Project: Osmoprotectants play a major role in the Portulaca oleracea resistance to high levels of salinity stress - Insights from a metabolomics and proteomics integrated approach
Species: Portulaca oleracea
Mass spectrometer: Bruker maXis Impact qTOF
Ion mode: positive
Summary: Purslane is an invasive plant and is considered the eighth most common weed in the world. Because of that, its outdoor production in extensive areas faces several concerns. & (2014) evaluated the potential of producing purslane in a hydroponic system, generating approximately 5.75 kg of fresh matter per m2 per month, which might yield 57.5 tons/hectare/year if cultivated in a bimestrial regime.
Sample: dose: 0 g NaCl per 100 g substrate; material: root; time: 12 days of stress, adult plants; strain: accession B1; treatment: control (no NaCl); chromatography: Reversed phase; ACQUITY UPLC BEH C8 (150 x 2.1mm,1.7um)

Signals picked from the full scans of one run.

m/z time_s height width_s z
872.7 378 1.8e3 13 -
315.2 378 1.0e3 10 -
895.7 379 1.3e3 12 1
875.0 379 1.1e3 27 -
955.2 379 1.0e3 7 -
700.8 379 1.2e3 22 -
868.1 379 1.2e3 31 -
523.9 379 1.1e3 48 -
856.0 379 8.4e2 21 -
301.1 380 1.8e3 8 -
664.5 380 1.1e3 41 -
1010.4 380 9.4e2 10 -
397.3 380 9.3e2 5 -
972.0 381 9.4e2 9 -
751.5 381 9.4e2 12 -
297.2 381 9.0e2 9 -
926.7 381 8.3e2 2 -
362.9 382 1.4e3 5 -
983.7 382 1.2e3 43 -
522.6 382 8.8e2 7 -
777.9 382 8.3e2 19 -
874.6 382 8.9e2 24 -
660.7 383 8.3e2 12 -
315.2 383 9.4e2 10 -
719.9 383 9.4e2 10 -
896.6 383 9.4e2 33 -
430.9 383 9.1e2 10 -
739.9 383 8.9e2 11 -
623.0 383 8.2e2 25 -
781.1 384 9.4e2 7 -
1029.7 384 8.8e2 6 -
1071.3 384 8.8e2 13 -
797.9 384 8.3e2 17 -
1041.7 384 8.2e2 3 -
307.2 384 1.8e3 3 -
1012.7 384 9.9e2 11 -
299.9 384 9.9e2 5 -
914.0 384 8.8e2 2 -
923.0 385 1.1e3 33 -
299.2 385 8.8e2 6 -
489.8 385 1.2e3 4 -
461.4 385 1.1e3 25 -
371.3 386 2.4e3 4 -
327.2 386 1.9e3 14 -
372.3 386 1.1e3 118 -
293.2 387 2.2e3 5 -
952.7 387 9.0e2 22 -
875.3 387 1.0e3 33 -
954.7 387 8.8e2 34 -
991.4 387 8.3e2 7 -
925.7 388 1.1e3 40 -
354.3 388 9.2e2 12 -
295.9 388 8.4e2 4 -
693.5 388 8.8e2 4 -
758.2 389 1.1e3 26 -
642.8 389 1.0e3 12 -
1029.7 389 9.6e2 8 -
308.2 389 8.9e2 4 -
984.2 389 8.7e2 63 -
307.2 389 2.5e3 5 -
1070.8 389 8.6e2 9 -
1071.3 389 8.2e2 4 -
867.6 390 1.0e3 30 -
339.3 390 1.0e3 18 -
739.5 390 9.7e2 22 -
874.6 390 9.3e2 7 -
336.9 390 9.1e2 10 -
816.6 390 1.0e3 26 -
777.9 390 8.8e2 5 -
485.8 391 1.1e3 4 -
700.5 391 1.0e3 9 -
836.6 391 9.9e2 8 -
506.9 391 9.3e2 3 -
932.7 391 9.3e2 4 -
914.0 391 8.9e2 10 -
430.9 392 9.0e2 2 -
526.4 392 8.8e2 14 -
301.1 392 1.5e3 14 -
700.8 392 1.1e3 19 -
913.7 393 1.2e3 12 -
362.9 393 1.1e3 2 -
430.9 393 1.0e3 4 -
490.8 393 9.3e2 3 -
791.6 393 8.4e2 17 -
315.2 394 9.4e2 6 -
971.7 394 8.9e2 23 -
324.2 394 8.8e2 14 -
661.8 394 1.0e3 19 -
991.1 394 9.6e2 12 -
839.1 394 8.7e2 25 -
495.8 395 9.3e2 14 -
1522.0 395 8.7e2 6 -
327.0 395 1.4e3 42 -
371.3 396 2.4e3 5 -
301.1 396 2.0e3 5 -
293.2 396 1.4e3 29 -
894.6 396 1.0e3 11 -
362.9 396 9.6e2 3 -
473.8 396 9.4e2 13 -
327.2 396 1.8e3 3 -
933.3 396 9.0e2 6 -
511.5 396 8.8e2 6 -
509.8 396 8.4e2 29 -
638.6 397 1.2e3 7 -
430.9 397 8.5e2 5 -
838.6 397 9.7e2 15 -
778.6 397 9.0e2 6 -
643.5 398 1.4e3 12 -
722.5 398 1.1e3 20 -
913.3 398 9.1e2 10 -
433.3 398 8.9e2 18 -
567.4 398 2.4e3 14 -
568.4 398 1.5e3 12 -
549.4 398 1.1e3 20 -
301.1 399 1.5e3 7 -
553.4 399 1.7e3 13 -
362.9 399 1.2e3 6 -
638.6 399 1.2e3 6 -
359.3 399 1.1e3 7 -
659.5 400 1.4e3 13 1
539.4 400 1.4e3 12 -
583.4 400 1.2e3 14 -
430.9 400 1.1e3 6 -
341.3 400 9.8e2 18 -
983.7 400 8.8e2 15 -
571.4 400 8.7e2 8 -
867.6 400 8.5e2 5 -
502.4 400 2.2e3 12 -
581.4 400 1.1e3 14 -
662.1 400 8.8e2 10 -
758.9 401 1.1e3 41 -
952.7 401 9.0e2 23 -
855.9 401 8.7e2 12 -
952.4 401 9.8e2 57 -
926.2 402 1.2e3 7 -
835.9 402 8.4e2 3 -
540.4 402 8.3e2 9 -
777.9 403 1.3e3 8 -
809.6 403 9.4e2 56 -
972.0 403 8.7e2 20 -
955.2 403 8.7e2 29 -
991.0 403 8.3e2 5 -
327.2 404 1.7e3 10 -
431.2 404 1.2e3 53 -
933.0 404 1.1e3 28 -
817.3 404 9.4e2 5 -
427.4 404 8.1e2 10 -
362.9 405 1.3e3 10 -
700.5 405 9.1e2 6 -
700.8 405 1.0e3 6 -
728.7 405 9.3e2 11 -
363.3 405 9.3e2 5 -
285.0 406 1.8e3 18 -
810.1 406 1.2e3 6 -
461.4 406 9.5e2 10 -
874.9 406 8.4e2 13 -
752.0 407 8.7e2 18 -
739.2 407 1.1e3 11 -
875.3 407 8.9e2 5 -
684.6 408 2.1e3 12 1
307.2 408 1.9e3 2 -
762.7 408 1.7e3 2 -
722.6 408 1.3e3 9 -
301.1 408 1.3e3 14 -
777.9 408 8.8e2 6 -
723.6 408 1.1e3 6 -
438.4 408 9.5e2 9 -
816.6 408 8.8e2 17 -
706.6 409 1.9e3 12 1
739.5 409 1.2e3 23 -
719.9 409 9.9e2 28 -
971.7 409 9.3e2 11 -
340.3 409 8.8e2 4 -
430.9 409 8.4e2 7 -
378.9 409 1.2e3 30 -
315.2 409 9.6e2 24 -
307.2 410 2.1e3 6 -
327.2 410 1.8e3 3 -
397.3 410 1.0e3 28 -
923.0 410 1.0e3 30 -
896.6 410 9.2e2 6 -
700.8 410 8.2e2 3 -
362.9 411 1.4e3 3 -
684.2 411 8.9e2 3 -
954.7 411 1.1e3 10 -
661.8 411 9.6e2 12 -
531.4 411 8.2e2 6 -
300.2 412 8.8e2 7 -
473.8 412 1.0e3 36 -
495.8 412 8.9e2 5 -
700.8 413 9.7e2 3 -
354.3 413 8.7e2 3 -
810.1 413 8.1e2 3 -
339.3 413 1.2e3 30 -
874.6 414 8.5e2 8 -
492.8 414 8.9e2 13 -
295.3 414 8.2e2 8 -
295.0 415 2.4e3 4 -
362.9 415 1.4e3 7 -
875.3 415 1.0e3 5 -
